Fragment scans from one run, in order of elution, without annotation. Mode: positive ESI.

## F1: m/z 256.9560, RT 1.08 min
productMz <- c(97.0743, 101.9423, 133.0835, 134.9550, 135.8864, 135.9575, 136.8967, 136.9989, 141.1254, 150.9373, 152.9617, 162.9561, 164.9301, 176.9487, 177.9569, 178.9444, 178.9913, 179.9503, 180.9412, 183.9002, 196.9545, 207.1760, 208.9830, 212.9791, 218.1301, 218.9422, 227.1011, 256.9591)
I <- c(6, 5, 6, 33, 7, 7, 4, 6, 6, 5, 4, 5, 4, 5, 5, 100, 6, 8, 11, 5, 14, 5, 7, 6, 5, 5, 6, 6)

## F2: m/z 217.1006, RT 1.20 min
productMz <- c(90.9782, 97.9932, 98.9910, 99.9943, 106.9982, 108.0892, 116.0031, 117.0024, 132.9582, 133.9643, 134.9542, 137.0003, 137.0621, 137.9990, 138.9969, 140.0048, 140.9950, 141.8996, 146.0052, 147.0022, 149.0044, 152.9696, 155.0882, 159.0054, 165.0319, 176.0070, 178.9445, 199.1657)
I <- c(6, 24, 7, 5, 14, 5, 22, 6, 5, 5, 15, 100, 5, 26, 17, 10, 10, 5, 58, 17, 6, 6, 6, 10, 8, 19, 13, 6)

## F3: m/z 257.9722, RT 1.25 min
productMz <- c(91.0521, 134.9540, 135.9579, 149.9359, 151.9191, 152.9512, 160.9524, 161.9463, 162.9458, 163.1440, 163.8846, 174.1301, 177.9459, 178.9440, 178.9776, 179.0656, 179.9481, 180.9496, 196.9534, 212.9619, 219.0920, 219.2216, 223.1527, 229.2202, 233.1057, 240.1536, 256.1514, 257.9752)
I <- c(6, 29, 7, 5, 13, 5, 6, 5, 7, 7, 8, 7, 6, 100, 7, 6, 17, 6, 11, 11, 9, 8, 5, 6, 7, 6, 6, 6)

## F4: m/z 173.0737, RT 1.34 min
productMz <- c(97.9926, 98.9896, 101.0029, 106.9991, 107.0774, 116.0025, 125.0079, 127.1129, 131.0088, 133.0488, 134.9518, 134.9750, 135.1346, 136.9987, 142.9992, 145.9105, 146.0053, 146.1197, 147.0047, 149.9653, 158.1116, 159.0792)
I <- c(100, 6, 15, 69, 5, 35, 10, 4, 5, 6, 4, 5, 5, 66, 4, 4, 36, 5, 5, 4, 9, 4)

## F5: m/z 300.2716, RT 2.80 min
productMz <- c(135.8994, 140.1425, 145.0968, 157.1173, 162.9704, 172.0720, 174.0752, 174.9797, 206.1184, 209.1124, 211.0626, 221.0322, 222.0084, 222.9301, 223.9419, 230.0167, 240.9827, 246.1563, 257.2461, 258.1306, 261.1807, 263.7349, 264.1257, 264.2260, 282.0908, 283.0260, 298.0781, 300.2746)
I <- c(4, 10, 4, 4, 5, 4, 4, 4, 4, 3, 4, 4, 3, 3, 4, 4, 8, 4, 4, 4, 4, 5, 4, 3, 4, 4, 4, 100)

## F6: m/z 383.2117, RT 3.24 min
productMz <- c(95.0478, 97.0644, 121.0585, 163.0755, 164.0122, 173.0999, 180.1086, 183.0692, 185.1248, 197.0561, 198.0548, 203.1022, 204.1052, 205.1194, 207.0709, 207.1024, 213.1176, 219.0893, 219.1306, 221.1124, 250.1129, 258.0793, 279.0875, 316.0343, 330.1833, 339.0976, 381.2533, 383.2148)
I <- c(5, 6, 6, 6, 6, 5, 6, 5, 5, 5, 7, 100, 23, 6, 11, 5, 5, 5, 8, 5, 5, 5, 7, 5, 5, 9, 8, 9)

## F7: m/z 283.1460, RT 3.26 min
productMz <- c(97.9675, 119.0522, 122.1076, 141.0496, 145.1006, 149.1379, 152.0224, 155.0236, 168.1392, 189.9903, 195.1301, 202.0721, 203.0409, 203.1032, 204.1045, 204.1399, 205.1080, 214.0805, 219.0628, 240.0635, 241.9771, 249.0847, 249.1872, 257.0955, 258.0745, 259.1356, 271.7917, 283.1498)
I <- c(6, 5, 5, 9, 5, 5, 6, 5, 5, 5, 5, 5, 5, 63, 12, 6, 5, 5, 5, 7, 5, 6, 7, 6, 9, 5, 5, 100)

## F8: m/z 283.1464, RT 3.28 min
productMz <- c(101.0039, 107.0838, 121.0695, 123.1281, 133.1018, 139.0687, 141.0513, 155.0642, 160.0650, 162.9747, 163.0044, 167.1008, 193.1308, 194.0862, 197.0869, 203.1020, 207.1042, 212.1194, 215.1377, 217.0144, 217.0613, 238.1625, 240.0701, 249.1833, 263.0852, 266.2357, 281.2020, 283.1503)
I <- c(2, 2, 2, 2, 2, 2, 2, 3, 2, 2, 3, 3, 3, 3, 2, 13, 2, 3, 2, 2, 2, 3, 2, 2, 3, 2, 2, 100)

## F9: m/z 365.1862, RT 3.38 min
productMz <- c(135.0400, 150.0608, 159.1208, 173.0867, 205.0840, 205.1254, 207.0970, 208.0997, 238.0779, 247.1279, 261.1449, 277.0924, 279.0989, 289.2075, 291.2024, 301.1402, 305.1611, 319.1497, 320.1550, 329.1610, 329.2477, 331.1854, 331.2192, 332.1843, 334.1959, 349.1966, 363.1158, 365.1909)
I <- c(5, 4, 4, 3, 9, 4, 100, 15, 4, 4, 13, 5, 5, 3, 4, 4, 4, 50, 7, 4, 3, 17, 5, 5, 3, 3, 4, 10)

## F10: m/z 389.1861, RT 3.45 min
productMz <- c(139.0711, 158.0707, 165.0464, 175.0719, 179.0636, 191.0651, 191.1018, 199.0718, 205.0831, 206.0879, 225.0840, 230.0828, 231.0974, 243.0912, 245.1147, 285.1429, 299.1549, 325.1388, 328.1507, 343.1465, 344.1521, 352.1918, 353.1711, 355.1866, 374.2364, 387.1634, 387.2115, 389.1855)
I <- c(14, 11, 12, 12, 13, 42, 17, 13, 29, 11, 9, 19, 100, 11, 58, 22, 11, 21, 12, 59, 23, 9, 15, 10, 10, 21, 10, 21)

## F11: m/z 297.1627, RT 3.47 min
productMz <- c(68.9766, 109.0995, 115.0580, 123.1184, 140.9152, 141.1208, 145.1002, 151.1454, 155.0657, 156.0864, 159.0812, 159.1140, 161.0312, 162.9684, 168.0957, 170.1145, 183.1616, 197.1283, 205.0599, 234.1225, 243.1327, 253.1943, 254.1951, 264.1812, 277.2179, 280.1830, 295.2216, 297.1662)
I <- c(3, 4, 3, 3, 2, 3, 3, 4, 7, 3, 3, 3, 3, 3, 3, 3, 3, 7, 3, 3, 3, 8, 3, 3, 4, 3, 3, 100)

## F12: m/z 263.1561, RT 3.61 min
productMz <- c(63.8916, 121.0657, 133.0859, 134.9384, 139.1486, 142.9472, 168.0053, 180.0741, 181.0959, 188.0641, 193.0424, 197.0508, 205.0826, 205.1368, 219.2075, 223.0968, 224.9945, 225.1305, 227.1192, 231.0959, 243.1120, 243.1322, 248.0871, 251.0963, 261.1299, 261.1938, 261.2328, 263.1600)
I <- c(5, 4, 5, 5, 5, 4, 5, 6, 4, 5, 5, 6, 4, 4, 4, 5, 5, 4, 5, 5, 5, 4, 4, 6, 17, 5, 6, 100)

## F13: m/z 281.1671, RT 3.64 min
productMz <- c(119.0836, 121.0611, 122.0627, 124.1085, 131.0820, 145.0969, 166.0949, 167.0366, 167.1031, 181.0820, 182.0916, 189.0917, 195.0979, 196.1019, 205.1549, 207.0961, 211.0640, 221.1131, 235.1254, 236.1690, 240.1418, 240.1898, 263.1601, 264.1609, 265.1738, 279.1227, 279.2274, 281.1711)
I <- c(5, 100, 9, 5, 5, 6, 35, 5, 9, 7, 6, 5, 22, 6, 11, 16, 6, 9, 5, 7, 6, 8, 19, 8, 8, 7, 7, 100)

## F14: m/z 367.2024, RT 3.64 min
productMz <- c(107.0509, 109.0266, 125.0215, 133.0697, 151.0743, 165.0555, 165.0865, 177.0880, 197.0758, 207.0960, 207.1391, 208.0960, 211.0619, 216.1329, 217.1231, 221.1152, 224.1235, 237.1685, 279.1204, 289.1397, 305.1645, 316.2010, 318.1967, 332.1891, 333.2007, 349.1996, 351.2161, 367.2057)
I <- c(12, 11, 10, 13, 16, 9, 12, 17, 9, 84, 12, 17, 15, 10, 10, 19, 11, 10, 14, 9, 10, 10, 9, 9, 59, 10, 9, 100)

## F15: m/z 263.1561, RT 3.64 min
productMz <- c(107.0694, 118.9264, 132.0751, 141.0712, 149.0555, 157.1059, 171.1101, 179.0392, 179.9646, 183.0914, 191.1758, 202.1572, 203.1006, 205.1167, 207.1113, 211.0629, 221.0531, 245.0710, 261.0844, 261.1303, 261.2398)
I <- c(45, 36, 44, 41, 42, 68, 38, 47, 48, 51, 38, 35, 40, 55, 47, 52, 39, 36, 61, 100, 54)

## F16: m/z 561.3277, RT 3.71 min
productMz <- c(103.9811, 144.0869, 166.9877, 191.0124, 201.1114, 207.0970, 209.1154, 217.0811, 223.0283, 229.0788, 230.0808, 231.0988, 247.0504, 281.1727, 285.1408, 290.1491, 301.1378, 301.1770, 303.1524, 304.1014, 304.1560, 304.2159, 305.0164, 319.2223, 389.1906, 529.5251, 542.2880, 559.3054)
I <- c(9, 5, 6, 5, 5, 5, 5, 8, 5, 20, 4, 11, 7, 5, 16, 5, 8, 5, 100, 5, 17, 5, 5, 7, 9, 7, 8, 7)

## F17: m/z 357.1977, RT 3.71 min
productMz <- c(97.9647, 119.0108, 121.0594, 181.0549, 197.1333, 207.0977, 208.0987, 212.1543, 229.0730, 237.1255, 237.1760, 263.1571, 264.1695, 270.1767, 278.1021, 279.1226, 280.1261, 280.9373, 281.1693, 282.1710, 289.0706, 297.1316, 320.2699, 325.1733, 355.1844, 355.2831, 355.3475, 357.2000)
I <- c(2, 2, 5, 3, 3, 26, 4, 2, 4, 2, 2, 5, 3, 3, 2, 2, 4, 2, 100, 9, 3, 4, 3, 5, 5, 5, 3, 25)

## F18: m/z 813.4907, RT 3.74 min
productMz <- c(197.0488, 199.0609, 211.0620, 212.0659, 215.0563, 223.0626, 229.0735, 239.0555, 247.0836, 257.0786, 267.1267, 279.1243, 280.1284, 281.1351, 297.1345, 298.1399, 315.1487, 383.1730, 384.1700, 395.1744, 423.1682, 451.2351, 519.2938, 537.2985, 539.2615, 555.3186, 556.3215, 561.3426)
I <- c(13, 8, 100, 15, 9, 10, 45, 7, 13, 7, 8, 96, 26, 7, 61, 10, 20, 24, 8, 8, 7, 48, 11, 9, 8, 55, 31, 7)

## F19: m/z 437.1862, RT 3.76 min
productMz <- c(97.1020, 105.0670, 109.0934, 149.1288, 153.0554, 175.1199, 177.0214, 190.1035, 191.0790, 199.0540, 207.0975, 211.0572, 224.1778, 229.0767, 233.1069, 239.1596, 244.1782, 248.0971, 279.1209, 289.1000, 291.1068, 297.1401, 311.1364, 357.1403, 359.2123, 370.2085, 435.2480, 437.1920)
I <- c(7, 7, 7, 7, 8, 9, 7, 7, 7, 7, 7, 11, 8, 7, 8, 7, 8, 8, 15, 8, 13, 7, 7, 8, 8, 7, 8, 100)

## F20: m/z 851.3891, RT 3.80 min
productMz <- c(135.0034, 161.0566, 227.0596, 241.9222, 247.1292, 260.1692, 269.0335, 291.1100, 360.2200, 380.1857, 393.1478, 415.2503, 433.3170, 437.1912, 437.2745, 438.1942, 438.3073, 439.4637, 440.1844, 483.2881, 485.1364, 490.1073, 494.2182, 520.0516, 520.2968, 632.0714, 774.1329, 807.9993)
I <- c(7, 9, 10, 9, 8, 10, 7, 7, 7, 7, 10, 9, 8, 100, 8, 29, 7, 11, 7, 8, 8, 7, 9, 8, 7, 8, 9, 14)

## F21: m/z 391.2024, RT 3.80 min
productMz <- c(118.0372, 135.0757, 149.0569, 150.0627, 151.0317, 157.1010, 163.0707, 166.0569, 180.0758, 191.0659, 192.0696, 231.1021, 235.1273, 245.0823, 245.1134, 246.1137, 247.0950, 247.1299, 248.1318, 262.1168, 263.0848, 264.0943, 301.1377, 317.2070, 357.2001, 375.2280, 389.1989, 391.2075)
I <- c(5, 8, 8, 10, 8, 5, 6, 9, 11, 100, 19, 5, 12, 6, 30, 6, 6, 21, 10, 6, 6, 7, 10, 7, 7, 7, 13, 11)

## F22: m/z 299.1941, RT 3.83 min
productMz <- c(105.0669, 109.0986, 121.0997, 125.0617, 145.0975, 152.1160, 155.0840, 162.9732, 180.9863, 185.1286, 186.1421, 197.1325, 205.1256, 224.0046, 225.1280, 225.1621, 240.9855, 243.1318, 252.9102, 253.1941, 254.1525, 254.1993, 257.1522, 257.9762, 279.2293, 280.2343, 283.1998, 297.1677)
I <- c(30, 32, 39, 23, 31, 21, 30, 29, 31, 30, 23, 51, 21, 22, 28, 39, 27, 54, 21, 100, 20, 24, 23, 24, 39, 23, 20, 40)

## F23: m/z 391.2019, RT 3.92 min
productMz <- c(135.0404, 135.0746, 151.0349, 152.0410, 165.0505, 175.0713, 191.0655, 192.0685, 193.0752, 206.1282, 210.1504, 221.1127, 245.1134, 246.1163, 247.1287, 285.1068, 286.1087, 287.1578, 288.1663, 303.1181, 304.1177, 347.1789, 348.1901, 357.2033, 358.2046, 373.1931, 389.1667, 391.2057)
I <- c(9, 8, 16, 10, 8, 8, 100, 15, 7, 12, 9, 9, 24, 8, 16, 13, 7, 22, 18, 72, 11, 10, 7, 22, 9, 9, 8, 29)

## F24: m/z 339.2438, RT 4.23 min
productMz <- c(106.9686, 111.1191, 121.0653, 135.0772, 143.0877, 146.0264, 155.0884, 160.0527, 165.1258, 166.9982, 167.0342, 176.1126, 205.1226, 207.0685, 211.1439, 221.9953, 226.1755, 255.2038, 263.1922, 284.2030, 296.2190, 305.1439, 309.8697, 317.1789, 319.2166, 324.2220, 337.1024, 337.2313)
I <- c(9, 10, 7, 7, 7, 6, 8, 9, 8, 10, 6, 7, 7, 7, 8, 8, 8, 8, 7, 7, 7, 14, 8, 7, 8, 7, 100, 47)

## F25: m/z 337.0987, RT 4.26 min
productMz <- c(95.0826, 119.0481, 125.0217, 133.0929, 137.0646, 139.1089, 144.0919, 167.0662, 168.0932, 181.0972, 203.1843, 219.1699, 235.1745, 245.1804, 249.0382, 261.1791, 270.0659, 279.1890, 293.2157, 299.1970, 301.2112, 303.2140, 315.1405, 317.2116, 318.2152, 334.2072, 335.2178, 337.1027)
I <- c(2, 4, 2, 2, 2, 2, 2, 4, 2, 2, 3, 3, 2, 2, 2, 3, 3, 2, 3, 3, 2, 2, 2, 5, 3, 2, 4, 100)

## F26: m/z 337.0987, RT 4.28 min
productMz <- c(122.1101, 143.0807, 145.1015, 160.1863, 171.1078, 173.0960, 176.1194, 179.9596, 181.1207, 188.1135, 191.1421, 191.1779, 193.1209, 201.9765, 205.1610, 218.1718, 220.0869, 249.1043, 249.1828, 257.9874, 271.0747, 281.0480, 292.2453, 294.1914, 305.2555, 316.2016, 317.1986, 335.2256)
I <- c(100, 73, 95, 98, 80, 73, 82, 73, 75, 92, 82, 73, 100, 97, 85, 95, 73, 77, 98, 97, 97, 83, 87, 92, 78, 90, 77, 92)

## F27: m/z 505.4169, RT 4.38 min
productMz <- c(97.0980, 109.1036, 119.0853, 125.0706, 149.0934, 163.1128, 173.0947, 175.1467, 221.1125, 225.1709, 274.8526, 275.1959, 305.2552, 307.2615, 326.8831, 329.2697, 333.1637, 362.3192, 363.3359, 371.2886, 373.3279, 387.2225, 392.1929, 421.3356, 431.2433, 449.7903, 466.2016, 505.4232)
I <- c(6, 7, 6, 7, 8, 9, 6, 15, 7, 6, 8, 7, 6, 7, 7, 6, 6, 7, 6, 11, 7, 7, 7, 7, 8, 6, 7, 100)

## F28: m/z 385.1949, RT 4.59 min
productMz <- c(103.9578, 122.0651, 129.9655, 140.9842, 166.9672, 170.0833, 195.1048, 207.0970, 209.1357, 213.1155, 227.0652, 241.0833, 246.0442, 253.0880, 259.0958, 275.9622, 279.1236, 280.1335, 283.0942, 284.0988, 285.0910, 295.0963, 297.1360, 298.1334, 308.9732, 309.2015, 310.2003, 367.1826)
I <- c(8, 8, 7, 13, 8, 8, 13, 7, 7, 8, 8, 12, 10, 14, 11, 7, 17, 8, 100, 19, 9, 12, 21, 8, 12, 31, 7, 15)

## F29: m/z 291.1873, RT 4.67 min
productMz <- c(73.0061, 98.9700, 123.1127, 136.0133, 142.1189, 145.0993, 149.0564, 149.0920, 156.1302, 157.0651, 160.1292, 161.1327, 178.0898, 183.0510, 215.0517, 220.9289, 227.0442, 227.1702, 229.0736, 237.1533, 242.0859, 248.9688, 252.1635, 273.2160, 289.0653, 289.1752, 289.2136, 291.1897)
I <- c(9, 8, 9, 8, 11, 13, 9, 10, 9, 10, 28, 9, 8, 8, 9, 9, 8, 8, 8, 10, 9, 10, 8, 17, 8, 19, 9, 100)

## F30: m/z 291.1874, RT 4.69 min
productMz <- c(107.0468, 120.0490, 140.1416, 142.1171, 157.0301, 159.1146, 160.1297, 161.1305, 162.0403, 163.1138, 163.1523, 165.0617, 172.1113, 195.1387, 211.0945, 214.1710, 229.0770, 239.1004, 240.0986, 248.1403, 258.9148, 273.1390, 273.2144, 274.1828, 275.1966, 289.1187, 289.2136, 291.1913)
I <- c(5, 4, 5, 4, 5, 4, 18, 6, 4, 5, 5, 6, 5, 4, 5, 6, 5, 5, 5, 4, 4, 5, 9, 5, 5, 7, 5, 100)

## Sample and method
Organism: Cyanobacteria
Mass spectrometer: maXis
Preparation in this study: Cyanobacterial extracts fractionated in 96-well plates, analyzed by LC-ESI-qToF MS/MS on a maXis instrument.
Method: LC-ESI-qToF MS/MS, maXis
Data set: Cyanobacteria
